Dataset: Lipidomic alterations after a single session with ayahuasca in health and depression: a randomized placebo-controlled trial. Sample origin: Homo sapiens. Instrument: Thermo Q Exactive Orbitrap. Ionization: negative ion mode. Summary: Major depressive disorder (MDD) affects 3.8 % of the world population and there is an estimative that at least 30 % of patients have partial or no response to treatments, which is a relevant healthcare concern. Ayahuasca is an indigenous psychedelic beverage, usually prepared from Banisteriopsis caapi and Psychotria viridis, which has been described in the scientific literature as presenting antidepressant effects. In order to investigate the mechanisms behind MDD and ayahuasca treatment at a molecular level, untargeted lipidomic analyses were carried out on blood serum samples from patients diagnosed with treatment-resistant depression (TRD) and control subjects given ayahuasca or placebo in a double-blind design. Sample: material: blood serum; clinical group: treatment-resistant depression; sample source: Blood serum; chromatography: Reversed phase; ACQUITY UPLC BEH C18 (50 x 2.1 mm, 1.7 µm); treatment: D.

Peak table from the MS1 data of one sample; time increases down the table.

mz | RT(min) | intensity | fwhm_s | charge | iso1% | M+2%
301.1659 | 10.18 | 2.1e5 | 22 | - | - | -
537.2925 | 10.18 | 2.0e5 | 18 | - | - | -
442.9801 | 10.18 | 1.9e5 | 13 | - | - | -
389.1819 | 10.18 | 1.8e5 | 10 | - | - | -
561.3261 | 10.19 | 3.1e5 | 18 | - | - | -
199.0976 | 10.19 | 2.2e5 | 20 | - | - | -
178.1238 | 10.19 | 1.8e5 | 6 | - | - | -
301.0777 | 10.19 | 1.7e5 | 31 | - | - | -
665.6097 | 10.22 | 1.8e5 | 11 | - | - | -
353.3425 | 10.23 | 2.3e5 | 7 | - | - | -
711.3437 | 10.23 | 1.7e5 | 7 | - | - | -
354.0137 | 10.23 | 1.6e5 | 10 | - | - | -
315.1452 | 10.24 | 2.6e5 | 22 | - | - | -
486.3101 | 10.24 | 1.7e5 | 12 | - | - | -
213.0154 | 10.24 | 1.5e5 | 6 | - | - | -
612.3682 | 10.25 | 2.5e5 | 5 | - | - | -
239.0956 | 10.25 | 1.8e5 | 8 | - | - | -
301.1294 | 10.25 | 1.6e5 | 4 | - | - | -
234.1580 | 10.27 | 1.6e5 | 12 | - | - | -
684.5978 | 10.28 | 3.1e5 | 36 | - | - | -
101.0608 | 10.28 | 2.3e5 | 32 | - | - | -
174.9924 | 10.28 | 2.0e5 | 34 | - | - | -
469.3110 | 10.28 | 1.9e5 | 30 | - | - | -
445.2438 | 10.28 | 1.6e5 | 20 | - | - | -
375.2026 | 10.28 | 1.4e5 | 6 | - | - | -
137.0273 | 10.29 | 4.8e5 | 3 | - | - | -
300.0810 | 10.29 | 2.9e5 | 36 | - | - | -
239.1289 | 10.29 | 2.2e5 | 26 | - | - | -
298.1564 | 10.29 | 2.0e5 | 27 | - | - | -
402.9991 | 10.29 | 1.9e5 | 6 | - | - | -
202.9970 | 10.29 | 1.9e5 | 48 | - | - | -
168.0197 | 10.29 | 1.8e5 | 38 | - | - | -
382.9152 | 10.29 | 1.8e5 | 4 | - | - | -
389.0767 | 10.31 | 4.3e5 | 59 | - | - | -
183.1026 | 10.31 | 2.9e5 | 22 | - | - | -
209.9341 | 10.31 | 2.4e5 | 10 | - | - | -
923.5827 | 10.31 | 1.9e5 | 13 | - | - | -
378.0587 | 10.31 | 1.9e5 | 4 | - | - | -
592.9210 | 10.31 | 1.9e5 | 7 | - | - | -
371.1710 | 10.31 | 1.8e5 | 6 | - | - | -
276.9315 | 10.31 | 1.7e5 | 7 | - | - | -
423.4210 | 10.33 | 3.4e5 | 24 | - | - | -
837.3255 | 10.33 | 2.6e5 | 4 | - | - | -
200.9452 | 10.33 | 2.5e5 | 22 | - | - | -
203.0298 | 10.33 | 2.2e5 | 45 | - | - | -
431.0300 | 10.33 | 2.0e5 | 19 | - | - | -
397.9312 | 10.33 | 1.9e5 | 6 | - | - | -
401.2182 | 10.34 | 2.8e5 | 29 | - | - | -
141.0121 | 10.34 | 2.6e5 | 7 | - | - | -
437.0255 | 10.34 | 2.6e5 | 24 | - | - | -
198.9756 | 10.34 | 2.3e5 | 13 | - | - | -
224.0233 | 10.34 | 2.2e5 | 6 | - | - | -
343.1763 | 10.34 | 2.1e5 | 17 | - | - | -
314.8736 | 10.35 | 2.5e5 | 19 | - | - | -
435.8610 | 10.35 | 2.4e5 | 14 | - | - | -
183.0330 | 10.35 | 2.2e5 | 34 | - | - | -
393.2680 | 10.35 | 2.0e5 | 4 | - | - | -
187.0099 | 10.36 | 5.1e5 | 59 | - | - | -
759.5658 | 10.36 | 4.1e5 | 22 | - | - | -
336.9520 | 10.36 | 3.7e5 | 44 | - | - | -
228.0453 | 10.36 | 2.7e5 | 53 | - | - | -
268.9015 | 10.36 | 2.5e5 | 33 | - | - | -
271.1190 | 10.36 | 2.3e5 | 20 | - | - | -
743.3343 | 10.36 | 2.3e5 | 12 | - | - | -
300.2627 | 10.36 | 1.8e5 | 15 | - | - | -
141.0243 | 10.36 | 1.7e5 | 6 | - | - | -
765.3409 | 10.37 | 3.9e5 | 30 | - | - | -
354.0135 | 10.37 | 2.1e5 | 6 | - | - | -
301.0777 | 10.37 | 2.0e5 | 9 | - | - | -
420.9168 | 10.37 | 2.0e5 | 11 | - | - | -
165.0408 | 10.38 | 2.1e5 | 6 | - | - | -
259.1185 | 10.38 | 1.9e5 | 8 | - | - | -
441.0184 | 10.38 | 1.7e5 | 8 | - | - | -
537.6787 | 10.38 | 1.6e5 | 11 | - | - | -
211.1339 | 10.38 | 1.4e5 | 5 | - | - | -
315.9274 | 10.40 | 3.8e5 | 41 | - | - | -
316.9246 | 10.40 | 2.5e5 | 11 | - | - | -
415.2337 | 10.40 | 2.3e5 | 9 | - | - | -
254.9066 | 10.40 | 2.2e5 | 11 | - | - | -
203.9827 | 10.40 | 1.5e5 | 9 | - | - | -
155.9469 | 10.41 | 4.7e5 | 39 | - | - | -
547.2610 | 10.41 | 2.1e5 | 13 | - | - | -
512.8560 | 10.41 | 2.1e5 | 18 | - | - | -
185.1184 | 10.41 | 2.1e5 | 5 | - | - | -
495.3180 | 10.41 | 1.5e5 | 5 | - | - | -
941.8064 | 10.42 | 5.0e5 | 6 | 1 | 81 | -
390.9140 | 10.42 | 5.0e5 | 46 | - | - | -
968.8240 | 10.42 | 4.8e5 | 6 | - | - | -
376.8917 | 10.42 | 3.0e5 | 6 | - | - | -
350.9481 | 10.42 | 3.0e5 | 10 | - | - | -
216.9183 | 10.42 | 2.3e5 | 40 | - | - | -
695.6307 | 10.43 | 3.1e5 | 4 | - | - | -
375.2938 | 10.43 | 3.0e5 | 20 | - | - | -
209.9342 | 10.43 | 2.7e5 | 9 | - | - | -
287.9117 | 10.43 | 2.3e5 | 19 | - | - | -
643.3554 | 10.44 | 4.8e5 | 16 | 1 | 43 | -
766.2881 | 10.44 | 4.7e5 | 14 | - | - | -
290.8837 | 10.44 | 2.8e5 | 26 | - | - | -
661.6137 | 10.44 | 2.5e5 | 8 | - | - | -
819.3130 | 10.44 | 2.4e5 | 25 | - | - | -
